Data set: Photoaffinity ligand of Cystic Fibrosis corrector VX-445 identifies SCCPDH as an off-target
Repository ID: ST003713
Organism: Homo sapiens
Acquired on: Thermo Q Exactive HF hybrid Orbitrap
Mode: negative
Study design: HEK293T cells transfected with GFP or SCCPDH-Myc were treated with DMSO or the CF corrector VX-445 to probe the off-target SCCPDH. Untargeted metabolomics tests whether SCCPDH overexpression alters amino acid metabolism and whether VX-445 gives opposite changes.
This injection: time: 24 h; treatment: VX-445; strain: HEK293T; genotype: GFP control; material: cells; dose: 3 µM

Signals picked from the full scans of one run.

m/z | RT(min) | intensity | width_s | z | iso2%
195.008 | 8.01 | 7.6e4 | 5 | - | -
88.040 | 8.01 | 2.6e4 | 5 | - | -
134.865 | 8.01 | 2.6e4 | 17 | - | -
359.169 | 8.04 | 2.8e4 | 4 | - | -
164.956 | 8.05 | 2.2e4 | 12 | - | -
383.114 | 8.09 | 5.5e4 | 5 | 1 | -
146.965 | 8.10 | 5.9e4 | 9 | - | -
131.082 | 8.11 | 1.4e5 | 5 | 1 | -
242.076 | 8.11 | 2.6e4 | 5 | - | -
174.088 | 8.12 | 1.1e5 | 5 | 1 | -
378.098 | 8.12 | 8.3e4 | 5 | 1 | -
203.067 | 8.14 | 3.1e4 | 7 | - | -
132.867 | 8.14 | 7.3e4 | 18 | - | -
134.864 | 8.16 | 4.0e4 | 18 | - | -
238.994 | 8.18 | 4.1e4 | 4 | - | -
343.020 | 8.19 | 7.5e4 | 3 | - | -
282.036 | 8.19 | 4.8e4 | 3 | - | -
408.044 | 8.19 | 3.2e4 | 2 | - | -
429.104 | 8.19 | 2.3e4 | 3 | - | -
386.062 | 8.19 | 8.2e4 | 3 | 1 | -
78.959 | 8.19 | 9.8e4 | 10 | - | -
500.072 | 8.20 | 3.3e4 | 3 | - | -
543.115 | 8.21 | 3.1e4 | 3 | - | -
686.143 | 8.23 | 3.3e4 | 7 | 1 | -
306.066 | 8.23 | 8.3e4 | 2 | - | -
306.062 | 8.24 | 3.5e4 | 3 | - | -
615.168 | 8.24 | 2.5e4 | 4 | - | -
138.984 | 8.25 | 1.6e5 | 4 | - | -
920.246 | 8.25 | 3.2e4 | 4 | - | -
191.019 | 8.26 | 1.6e5 | 4 | - | -
306.085 | 8.26 | 9.2e4 | 6 | - | -
217.012 | 8.26 | 2.9e4 | 4 | - | -
667.080 | 8.26 | 2.4e4 | 6 | - | -
116.928 | 8.27 | 2.1e5 | 2 | - | -
406.002 | 8.27 | 1.3e5 | 5 | - | -
635.143 | 8.27 | 1.2e5 | 6 | 1 | 10
288.066 | 8.27 | 5.3e4 | 6 | - | -
225.067 | 8.27 | 3.4e4 | 1 | - | -
188.981 | 8.28 | 3.4e4 | 9 | - | -
270.932 | 8.28 | 3.4e4 | 8 | - | -
354.993 | 8.28 | 2.3e4 | 3 | - | -
476.075 | 8.28 | 3.9e4 | 5 | - | -
96.969 | 8.29 | 1.9e5 | 2 | - | -
480.086 | 8.29 | 3.0e4 | 7 | - | -
131.045 | 8.29 | 2.9e4 | 8 | - | -
666.073 | 8.29 | 2.8e4 | 4 | - | -
128.034 | 8.29 | 1.5e5 | 7 | - | -
76.521 | 8.29 | 1.1e5 | 6 | - | -
76.521 | 8.29 | 6.4e4 | 6 | - | -
447.004 | 8.29 | 5.8e4 | 4 | 1 | 38
481.013 | 8.29 | 2.6e4 | 13 | - | -
413.025 | 8.29 | 2.4e4 | 9 | - | -
307.074 | 8.29 | 1.6e5 | 7 | - | -
404.053 | 8.29 | 1.1e5 | 5 | 1 | -
220.987 | 8.29 | 4.0e4 | 16 | - | -
254.078 | 8.29 | 3.6e4 | 4 | - | -
334.997 | 8.29 | 3.3e4 | 12 | - | -
308.998 | 8.29 | 3.0e4 | 3 | - | -
111.008 | 8.29 | 2.5e4 | 4 | - | -
146.045 | 8.30 | 2.2e5 | 5 | - | -
700.157 | 8.30 | 7.3e4 | 3 | 1 | -
242.052 | 8.30 | 4.7e4 | 4 | - | -
367.003 | 8.30 | 3.7e4 | 12 | - | -
361.996 | 8.30 | 2.5e4 | 6 | - | -
146.923 | 8.30 | 2.3e4 | 9 | - | -
343.006 | 8.30 | 2.3e4 | 9 | - | -
390.870 | 8.30 | 4.4e4 | 11 | - | -
228.996 | 8.30 | 3.4e4 | 5 | - | -
396.046 | 8.30 | 3.1e4 | 2 | - | -
390.029 | 8.30 | 2.4e4 | 7 | - | -
159.077 | 8.30 | 2.3e4 | 4 | - | -
135.029 | 8.31 | 6.6e4 | 9 | - | -
118.050 | 8.31 | 6.4e4 | 9 | - | -
367.105 | 8.31 | 6.1e4 | 4 | - | -
572.258 | 8.31 | 5.4e4 | 4 | - | -
168.980 | 8.31 | 5.1e4 | 7 | - | -
359.996 | 8.31 | 4.3e4 | 4 | - | -
349.013 | 8.31 | 4.3e4 | 7 | - | -
99.009 | 8.31 | 4.0e4 | 4 | - | -
299.016 | 8.31 | 3.3e4 | 12 | - | -
102.056 | 8.31 | 2.7e4 | 5 | - | -
152.996 | 8.31 | 2.5e4 | 7 | - | -
328.990 | 8.31 | 2.4e4 | 9 | - | -
278.993 | 8.31 | 2.4e4 | 7 | - | -
277.033 | 8.31 | 1.4e5 | 4 | - | -
351.070 | 8.31 | 1.3e5 | 4 | - | -
167.996 | 8.31 | 8.1e4 | 4 | - | -
106.040 | 8.31 | 7.2e4 | 2 | - | -
317.007 | 8.31 | 4.3e4 | 14 | - | -
249.055 | 8.31 | 4.2e4 | 4 | - | -
211.006 | 8.31 | 4.2e4 | 8 | - | -
247.093 | 8.31 | 3.6e4 | 2 | - | -
306.093 | 8.31 | 2.9e4 | 6 | - | -
192.023 | 8.31 | 2.7e4 | 4 | - | -
114.933 | 8.31 | 2.4e4 | 6 | - | -
133.013 | 8.32 | 2.2e5 | 5 | - | -
278.981 | 8.32 | 8.7e4 | 6 | - | -
153.000 | 8.32 | 8.6e4 | 4 | - | -
187.941 | 8.32 | 6.6e4 | 18 | - | -
424.032 | 8.32 | 4.1e4 | 4 | - | -
